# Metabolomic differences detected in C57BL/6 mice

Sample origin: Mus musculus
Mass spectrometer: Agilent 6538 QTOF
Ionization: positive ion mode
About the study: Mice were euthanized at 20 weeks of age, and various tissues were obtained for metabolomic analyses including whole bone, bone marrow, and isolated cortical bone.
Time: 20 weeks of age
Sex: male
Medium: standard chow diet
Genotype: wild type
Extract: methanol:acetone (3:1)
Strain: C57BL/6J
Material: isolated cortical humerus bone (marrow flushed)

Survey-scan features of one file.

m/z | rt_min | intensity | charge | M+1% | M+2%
392.943 | 5.13 | 2.5e3 | - | - | -
493.237 | 5.13 | 2.2e3 | - | - | -
273.172 | 5.13 | 2.0e3 | - | - | -
220.090 | 5.16 | 9.4e3 | - | - | -
458.295 | 5.16 | 8.5e3 | 1 | 38 | -
486.325 | 5.16 | 7.9e3 | - | - | -
201.226 | 5.16 | 7.1e3 | - | - | -
270.060 | 5.16 | 7.0e3 | - | - | -
157.166 | 5.16 | 6.5e3 | - | - | -
407.224 | 5.16 | 6.0e3 | - | - | -
498.332 | 5.16 | 5.8e3 | 1 | 44 | -
422.103 | 5.16 | 5.6e3 | - | - | -
168.030 | 5.16 | 5.1e3 | - | - | -
502.315 | 5.16 | 4.0e3 | - | - | -
523.326 | 5.16 | 3.8e3 | - | - | -
217.097 | 5.16 | 3.7e3 | - | - | -
513.334 | 5.16 | 3.5e3 | - | - | -
553.251 | 5.16 | 3.4e3 | - | - | -
305.148 | 5.16 | 3.2e3 | - | - | -
436.965 | 5.16 | 3.2e3 | - | - | -
171.182 | 5.16 | 2.9e3 | - | - | -
856.534 | 5.16 | 2.8e3 | - | - | -
643.367 | 5.16 | 2.7e3 | - | - | -
525.293 | 5.16 | 2.6e3 | - | - | -
353.210 | 5.16 | 2.3e3 | - | - | -
778.381 | 5.16 | 2.2e3 | - | - | -
621.356 | 5.16 | 2.1e3 | - | - | -
137.106 | 5.18 | 9.6e3 | - | - | -
206.100 | 5.18 | 7.9e3 | - | - | -
110.067 | 5.18 | 5.8e3 | - | - | -
483.354 | 5.18 | 5.6e3 | - | - | -
470.322 | 5.18 | 5.5e3 | - | - | -
472.270 | 5.18 | 4.9e3 | - | - | -
484.318 | 5.18 | 4.4e3 | - | - | -
367.143 | 5.18 | 4.1e3 | - | - | -
183.146 | 5.18 | 3.9e3 | - | - | -
295.147 | 5.18 | 3.4e3 | - | - | -
175.118 | 5.18 | 3.0e3 | - | - | -
648.326 | 5.18 | 2.9e3 | - | - | -
355.043 | 5.18 | 2.7e3 | - | - | -
